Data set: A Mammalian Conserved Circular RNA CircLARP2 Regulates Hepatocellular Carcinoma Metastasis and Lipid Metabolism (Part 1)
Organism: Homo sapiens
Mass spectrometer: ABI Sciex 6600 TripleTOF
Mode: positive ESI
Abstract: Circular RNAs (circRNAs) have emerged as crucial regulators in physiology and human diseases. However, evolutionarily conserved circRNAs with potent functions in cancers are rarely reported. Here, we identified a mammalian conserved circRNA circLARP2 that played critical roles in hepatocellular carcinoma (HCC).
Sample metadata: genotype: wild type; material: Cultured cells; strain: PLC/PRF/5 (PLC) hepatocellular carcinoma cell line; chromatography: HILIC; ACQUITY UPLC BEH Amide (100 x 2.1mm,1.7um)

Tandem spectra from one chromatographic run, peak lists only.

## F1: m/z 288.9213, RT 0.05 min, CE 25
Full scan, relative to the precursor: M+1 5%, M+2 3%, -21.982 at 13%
90.977[999]
220.934[595]

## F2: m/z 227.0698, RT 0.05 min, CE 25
84.960[525]
90.977[999]
102.971[79]
125.986[245]
143.996[388]
158.964[168]
162.007[49]
163.027[124]
167.012[79]
186.043[56]

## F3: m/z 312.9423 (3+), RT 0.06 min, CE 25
90.977[55]
95.086[58]
109.101[56]
230.889[169]
248.900[999]
266.910[693]
271.225[217]
271.916[176]
289.926[82]
290.946[52]

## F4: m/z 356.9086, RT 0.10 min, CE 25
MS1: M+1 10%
90.977[657]
220.934[999]
288.921[419]
328.863[71]

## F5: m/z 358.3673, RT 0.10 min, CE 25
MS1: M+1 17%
90.977[45]
116.053[9]
220.934[18]
221.936[17]
248.900[10]
290.975[10]
298.877[51]
316.886[10]
339.903[10]
358.367[999]

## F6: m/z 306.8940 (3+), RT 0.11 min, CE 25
88.113[135]
90.977[999]
158.964[88]
216.898[99]
238.907[187]
246.860[76]
260.887[73]
264.869[86]
289.176[102]

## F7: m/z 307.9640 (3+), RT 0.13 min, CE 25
90.977[881]
202.895[320]
220.905[876]
225.911[197]
226.892[316]
243.922[999]
244.903[290]
266.929[237]
284.937[400]
285.010[214]

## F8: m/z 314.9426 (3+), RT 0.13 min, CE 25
90.977[230]
139.112[202]
184.889[679]
203.127[879]
246.859[710]
250.901[758]
259.189[482]
264.869[699]
268.911[999]
298.246[207]

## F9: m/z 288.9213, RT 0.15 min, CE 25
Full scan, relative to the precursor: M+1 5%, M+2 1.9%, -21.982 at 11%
90.977[999]
220.934[596]

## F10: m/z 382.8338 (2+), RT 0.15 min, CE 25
80.948[131]
81.070[51]
90.977[150]
184.889[118]
214.341[73]
246.859[218]
246.945[60]
264.869[159]
314.846[999]
327.076[48]

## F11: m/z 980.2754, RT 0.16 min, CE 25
90.977[373]
167.055[256]
225.042[190]
239.095[579]
299.061[999]
355.070[643]
359.027[701]
415.034[149]
429.087[393]
503.107[183]

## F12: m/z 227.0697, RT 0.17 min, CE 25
84.960[307]
90.977[999]
102.970[52]
125.986[166]
143.996[253]
158.964[159]
163.027[80]
167.013[56]

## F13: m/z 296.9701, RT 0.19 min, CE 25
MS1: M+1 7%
80.948[93]
90.977[137]
95.086[89]
214.917[220]
232.928[999]
250.938[626]
255.943[162]
256.263[120]
261.221[64]
279.231[356]

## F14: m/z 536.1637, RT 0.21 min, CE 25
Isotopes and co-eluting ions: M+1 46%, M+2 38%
80.948[92]
90.977[275]
149.044[84]
167.055[226]
281.050[100]
299.061[999]
314.845[81]
359.027[120]
415.035[289]
503.105[101]

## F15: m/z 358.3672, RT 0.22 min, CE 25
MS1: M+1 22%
80.948[16]
90.977[64]
161.019[14]
168.963[13]
220.935[28]
221.937[19]
298.877[72]
298.914[14]
330.893[13]
358.367[999]

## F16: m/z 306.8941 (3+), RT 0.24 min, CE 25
88.112[43]
90.977[999]
158.964[71]
216.899[81]
238.907[193]
260.887[72]
264.870[46]
289.179[93]

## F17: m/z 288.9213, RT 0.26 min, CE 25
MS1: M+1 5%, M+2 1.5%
90.977[999]
220.934[578]

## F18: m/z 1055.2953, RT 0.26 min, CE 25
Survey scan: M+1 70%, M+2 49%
90.977[308]
158.963[257]
167.055[317]
225.043[359]
239.096[740]
299.061[835]
300.061[297]
355.070[999]
356.068[433]
359.027[302]

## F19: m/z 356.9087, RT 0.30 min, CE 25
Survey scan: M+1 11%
90.977[553]
220.934[999]
288.921[467]

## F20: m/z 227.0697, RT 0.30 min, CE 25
84.960[268]
90.977[999]
102.970[47]
125.986[129]
143.996[206]
158.964[170]
163.027[60]
167.013[44]

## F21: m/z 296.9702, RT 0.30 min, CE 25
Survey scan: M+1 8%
80.948[81]
90.977[114]
95.086[63]
214.917[181]
232.928[999]
250.938[537]
255.943[154]
256.263[111]
261.221[71]
279.231[325]

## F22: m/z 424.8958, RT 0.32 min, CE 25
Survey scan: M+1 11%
90.977[476]
220.934[999]
288.921[718]
356.847[66]
374.858[43]
378.838[44]

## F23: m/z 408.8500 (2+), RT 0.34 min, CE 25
80.948[999]
90.977[422]
107.967[102]
195.121[95]
220.934[101]
272.945[91]
278.893[129]
282.904[218]
340.863[302]
350.892[195]

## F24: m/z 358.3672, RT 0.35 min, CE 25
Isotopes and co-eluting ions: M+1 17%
80.948[14]
90.977[58]
91.980[12]
161.018[22]
168.963[25]
220.934[33]
221.937[18]
298.877[65]
330.894[13]
358.367[999]

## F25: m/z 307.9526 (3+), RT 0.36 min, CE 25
90.977[999]
202.895[213]
220.905[496]
226.893[354]
243.921[525]
244.903[292]
258.892[322]
266.928[469]
284.937[506]
290.248[256]

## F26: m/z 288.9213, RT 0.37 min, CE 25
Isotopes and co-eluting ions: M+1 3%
90.977[999]
220.934[568]

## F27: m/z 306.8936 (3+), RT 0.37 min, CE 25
88.112[46]
90.977[999]
158.964[91]
216.899[75]
238.907[199]
260.886[64]
266.892[53]
289.178[100]

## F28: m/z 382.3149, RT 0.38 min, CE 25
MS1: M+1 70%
80.948[732]
90.977[406]
178.956[102]
184.888[219]
246.860[338]
246.945[154]
264.870[235]
314.846[999]
359.029[270]
382.317[119]

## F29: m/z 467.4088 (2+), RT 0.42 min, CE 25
81.070[122]
85.102[118]
90.977[368]
95.086[218]
109.101[214]
155.142[112]
220.935[92]
262.922[257]
417.842[104]
467.414[999]

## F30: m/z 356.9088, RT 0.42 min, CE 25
90.977[615]
158.964[42]
220.934[999]
288.921[430]
328.861[44]

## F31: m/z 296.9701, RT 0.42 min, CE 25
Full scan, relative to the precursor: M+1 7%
80.948[78]
90.977[97]
95.086[71]
214.917[214]
232.928[999]
250.938[565]
255.943[153]
256.263[111]
261.220[74]
279.231[323]

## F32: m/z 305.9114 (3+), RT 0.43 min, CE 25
90.977[371]
107.967[999]
176.067[61]
220.934[392]
222.900[64]
240.910[118]
271.117[43]
288.196[92]
289.127[47]

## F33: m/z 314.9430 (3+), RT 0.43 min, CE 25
90.977[204]
184.888[301]
203.127[673]
246.859[350]
250.900[705]
259.190[323]
264.869[342]
268.911[999]
280.234[172]
298.245[189]

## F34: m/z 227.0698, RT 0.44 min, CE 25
84.960[247]
90.977[999]
125.986[115]
143.996[181]
158.964[156]
163.027[58]

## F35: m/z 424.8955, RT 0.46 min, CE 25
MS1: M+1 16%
90.977[506]
220.934[999]
288.921[726]
328.862[52]
356.846[68]

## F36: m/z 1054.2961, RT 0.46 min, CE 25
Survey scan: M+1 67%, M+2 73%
90.977[298]
167.055[232]
225.044[193]
239.094[569]
281.054[171]
299.061[898]
355.069[999]
359.027[601]
415.036[260]
429.088[226]

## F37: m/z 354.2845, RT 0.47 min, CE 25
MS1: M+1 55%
80.948[53]
90.977[210]
103.076[999]
119.070[43]
175.133[55]
285.009[47]
307.913[41]
308.899[49]

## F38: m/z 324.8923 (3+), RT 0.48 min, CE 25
80.948[620]
90.977[235]
194.935[350]
256.905[999]
274.914[491]
284.294[377]
296.920[134]
297.933[242]
307.263[195]
324.892[154]

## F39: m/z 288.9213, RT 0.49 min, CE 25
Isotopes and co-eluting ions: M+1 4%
90.977[999]
220.934[588]

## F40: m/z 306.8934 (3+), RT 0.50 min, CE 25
90.977[999]
158.963[82]
216.898[83]
238.906[193]
260.885[62]
266.892[44]
289.179[94]

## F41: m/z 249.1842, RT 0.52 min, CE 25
81.070[127]
90.976[119]
95.086[122]
121.101[159]
135.117[128]
164.919[101]
180.894[100]
231.175[203]
231.210[116]
249.187[999]

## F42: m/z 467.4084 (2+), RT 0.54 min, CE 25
81.070[107]
83.086[87]
85.102[114]
90.977[301]
95.086[175]
109.101[224]
155.143[103]
183.175[76]
262.923[96]
467.414[999]

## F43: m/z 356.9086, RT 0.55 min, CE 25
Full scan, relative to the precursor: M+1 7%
90.977[604]
158.964[42]
220.934[999]
288.921[484]

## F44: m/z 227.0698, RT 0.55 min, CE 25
84.960[244]
90.977[999]
125.986[109]
143.997[196]
158.964[156]
163.027[55]

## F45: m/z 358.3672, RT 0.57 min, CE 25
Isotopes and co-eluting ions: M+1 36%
80.948[20]
90.977[67]
161.018[13]
168.964[22]
220.934[34]
221.937[22]
290.975[13]
298.877[55]
339.904[14]
358.367[999]

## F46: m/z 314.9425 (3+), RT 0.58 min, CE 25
90.977[270]
184.888[250]
203.127[862]
246.859[387]
250.900[831]
259.190[518]
264.869[349]
268.911[999]
280.234[175]
298.246[221]

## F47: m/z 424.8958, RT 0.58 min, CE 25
90.977[537]
220.934[999]
288.921[709]
356.849[64]
374.859[47]

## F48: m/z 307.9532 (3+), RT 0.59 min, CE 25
90.977[999]
220.905[197]
226.893[151]
242.907[111]
243.921[193]
244.903[139]
258.894[145]
266.928[252]
284.937[220]
307.953[133]

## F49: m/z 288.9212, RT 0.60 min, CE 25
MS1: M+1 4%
90.977[999]
220.934[624]

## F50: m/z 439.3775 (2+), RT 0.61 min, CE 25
81.070[211]
85.102[110]
90.977[312]
95.086[244]
109.101[155]
183.173[197]
220.934[144]
288.922[101]
371.979[103]
439.383[999]

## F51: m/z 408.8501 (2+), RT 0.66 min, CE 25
80.948[999]
90.977[389]
107.967[159]
158.964[97]
220.933[108]
272.943[102]
278.893[134]
282.905[218]
340.863[315]
350.892[194]

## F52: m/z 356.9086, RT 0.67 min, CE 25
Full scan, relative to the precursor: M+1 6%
90.977[592]
220.934[999]
288.921[449]

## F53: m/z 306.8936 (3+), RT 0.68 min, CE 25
90.977[999]
158.964[76]
216.899[70]
238.907[205]
260.888[66]
289.177[71]

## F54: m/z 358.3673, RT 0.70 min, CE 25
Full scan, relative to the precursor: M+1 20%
80.948[16]
90.977[58]
152.947[12]
161.017[14]
168.963[21]
220.934[37]
221.938[23]
298.877[50]
330.898[15]
358.367[999]

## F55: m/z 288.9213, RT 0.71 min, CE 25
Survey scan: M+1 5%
90.977[999]
220.934[595]

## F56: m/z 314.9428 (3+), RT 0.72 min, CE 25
90.977[201]
203.127[759]
246.859[210]
246.944[145]
250.901[691]
259.190[358]
264.869[178]
268.911[999]
280.234[160]
298.245[190]

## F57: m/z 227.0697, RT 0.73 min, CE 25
84.960[249]
90.977[999]
125.986[113]
143.997[200]
158.964[157]
163.027[64]
167.013[44]

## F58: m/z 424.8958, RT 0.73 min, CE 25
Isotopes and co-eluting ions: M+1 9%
90.977[546]
96.922[42]
158.963[41]
220.934[999]
288.921[751]
356.847[64]

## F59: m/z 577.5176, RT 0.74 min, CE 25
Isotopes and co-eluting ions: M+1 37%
81.070[89]
83.086[121]
85.101[65]
95.086[194]
97.101[79]
109.101[87]
123.117[70]
135.116[64]
265.252[64]
577.515[999]

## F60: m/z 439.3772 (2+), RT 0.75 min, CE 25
80.948[349]
81.070[156]
82.945[105]
85.101[118]
95.086[207]
102.128[79]
109.101[166]
183.175[196]
383.139[92]
439.383[999]

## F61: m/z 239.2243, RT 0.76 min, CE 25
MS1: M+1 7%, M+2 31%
102.128[999]

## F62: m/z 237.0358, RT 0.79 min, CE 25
80.948[408]
95.086[119]
130.050[137]
131.085[171]
135.117[120]
166.053[135]
174.076[999]
219.174[167]
219.211[242]
220.083[352]

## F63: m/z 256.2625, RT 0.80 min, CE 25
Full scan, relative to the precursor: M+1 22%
80.948[999]
82.945[354]
138.906[148]
140.903[135]
198.862[101]
256.263[342]

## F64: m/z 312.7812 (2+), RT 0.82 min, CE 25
80.948[999]
138.906[106]
181.009[136]
196.865[313]
254.823[113]
271.226[76]

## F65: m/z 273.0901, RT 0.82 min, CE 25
80.948[52]
96.922[439]
98.919[176]
125.096[47]
159.027[101]
174.014[81]
189.111[33]
205.068[81]
232.061[51]
273.090[999]

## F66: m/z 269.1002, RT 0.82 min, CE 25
136.061[999]
137.066[854]
251.200[64]

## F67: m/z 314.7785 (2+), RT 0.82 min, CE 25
80.948[999]
82.945[270]
138.906[82]
140.904[62]
196.865[162]
198.862[255]
203.127[122]
256.820[120]
279.230[108]
297.242[72]

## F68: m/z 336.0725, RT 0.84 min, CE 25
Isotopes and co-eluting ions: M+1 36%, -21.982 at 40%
160.045[59]
161.046[44]
162.050[41]
176.070[44]
177.074[68]
186.038[79]
209.996[30]
210.050[528]
268.056[48]
336.071[999]

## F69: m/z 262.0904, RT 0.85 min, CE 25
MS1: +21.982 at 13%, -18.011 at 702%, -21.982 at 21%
194.022[374]
218.064[999]
262.090[645]

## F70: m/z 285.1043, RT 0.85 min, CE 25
80.948[708]
90.977[249]
136.087[48]
149.992[76]
152.070[83]
153.113[153]
160.034[51]
216.922[153]
226.068[62]
244.079[999]

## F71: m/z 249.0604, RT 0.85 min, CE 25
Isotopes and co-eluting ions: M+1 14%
112.896[17]
117.988[7]
118.086[6]
249.060[999]

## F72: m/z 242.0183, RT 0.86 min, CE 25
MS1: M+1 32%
106.951[999]
112.037[51]
153.052[55]
174.013[774]
174.938[101]
224.088[51]
242.019[880]

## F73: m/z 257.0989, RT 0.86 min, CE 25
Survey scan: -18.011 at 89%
95.086[36]
104.107[68]
120.003[40]
194.190[66]
215.127[38]
240.195[800]
257.099[999]

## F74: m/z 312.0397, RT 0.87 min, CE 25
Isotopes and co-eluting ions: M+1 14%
176.065[999]

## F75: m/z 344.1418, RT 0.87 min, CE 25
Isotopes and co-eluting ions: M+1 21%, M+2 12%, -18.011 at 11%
164.029[107]
225.138[113]
251.084[79]
252.092[999]
252.148[129]
266.164[465]
267.172[83]
300.152[59]
311.162[64]
344.143[198]

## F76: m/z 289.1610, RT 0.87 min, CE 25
87.977[28]
90.977[35]
152.974[18]
164.029[18]
220.934[21]
248.086[9]
249.060[7]
271.244[5]
289.161[999]

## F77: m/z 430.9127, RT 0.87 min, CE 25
90.977[116]
158.964[212]
176.065[77]
181.064[226]
210.050[230]
226.951[321]
257.095[93]
273.090[177]
274.098[999]

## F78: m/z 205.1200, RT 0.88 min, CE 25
85.029[88]
86.032[65]
146.060[211]
159.091[44]
188.070[999]

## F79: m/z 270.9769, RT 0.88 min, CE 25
135.003[999]

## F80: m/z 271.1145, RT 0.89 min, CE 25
135.003[999]
271.115[852]

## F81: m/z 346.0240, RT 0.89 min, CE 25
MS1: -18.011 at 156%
209.996[113]
210.050[999]
226.146[88]
254.088[113]
266.164[51]

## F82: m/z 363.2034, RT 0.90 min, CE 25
90.977[951]
158.964[999]
176.041[91]
176.065[115]
210.050[456]
226.045[60]
226.951[344]
227.027[186]
227.048[158]
363.207[759]

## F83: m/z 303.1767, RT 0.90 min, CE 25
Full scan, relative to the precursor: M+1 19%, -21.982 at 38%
98.919[5]
166.950[30]
303.177[999]

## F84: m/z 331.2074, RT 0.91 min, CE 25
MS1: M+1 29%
116.107[9]
150.977[18]
195.977[15]
210.185[77]
251.146[10]
253.131[34]
268.172[15]
286.184[10]
314.178[27]
331.208[999]

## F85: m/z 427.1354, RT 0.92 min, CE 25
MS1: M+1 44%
96.922[85]
122.924[242]
164.029[75]
176.066[52]
180.003[69]
184.073[50]
206.040[54]
219.980[682]
232.895[46]
427.136[999]

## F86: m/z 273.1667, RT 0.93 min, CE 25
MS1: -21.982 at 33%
228.196[17]
273.165[999]

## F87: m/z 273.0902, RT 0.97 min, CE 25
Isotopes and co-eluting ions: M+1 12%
228.195[7]
273.090[999]

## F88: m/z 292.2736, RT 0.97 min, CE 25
164.029[8]
209.128[18]
218.128[7]
228.232[26]
229.235[25]
230.238[86]
269.056[11]
274.264[11]
275.200[19]
292.274[999]

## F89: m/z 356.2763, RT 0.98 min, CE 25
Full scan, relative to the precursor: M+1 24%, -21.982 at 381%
356.276[999]

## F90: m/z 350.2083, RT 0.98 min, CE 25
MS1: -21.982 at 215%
90.977[34]
112.895[33]
151.951[52]
164.029[58]
176.066[39]
180.003[30]
244.226[159]
258.243[50]
288.253[77]
350.213[999]

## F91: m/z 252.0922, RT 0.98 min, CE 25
91.054[9]
125.107[11]
148.111[9]
174.055[17]
207.095[70]
216.182[12]
234.192[13]
235.167[12]
237.069[210]
252.093[999]

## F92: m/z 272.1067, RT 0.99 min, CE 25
106.086[23]
132.102[22]
135.977[47]
146.117[34]
176.151[15]
214.006[16]
237.184[19]
254.208[24]
254.249[33]
272.106[999]

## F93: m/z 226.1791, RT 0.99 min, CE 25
167.068[53]
183.091[90]
184.095[242]
211.122[999]

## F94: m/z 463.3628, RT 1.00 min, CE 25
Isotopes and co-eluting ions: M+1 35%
88.112[999]

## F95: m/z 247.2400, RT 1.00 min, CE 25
106.086[439]
229.235[999]

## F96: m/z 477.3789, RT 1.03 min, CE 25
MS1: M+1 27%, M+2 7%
102.128[999]

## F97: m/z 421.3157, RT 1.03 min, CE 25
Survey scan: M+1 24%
376.258[999]
421.316[59]

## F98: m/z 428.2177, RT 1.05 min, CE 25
116.053[537]
172.115[999]
372.157[134]

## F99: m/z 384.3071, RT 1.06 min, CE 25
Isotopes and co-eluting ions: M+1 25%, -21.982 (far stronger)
384.307[999]

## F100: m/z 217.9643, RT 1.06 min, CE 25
85.029[607]
88.076[419]
106.086[622]
156.073[304]
159.065[320]
174.084[277]
200.201[999]
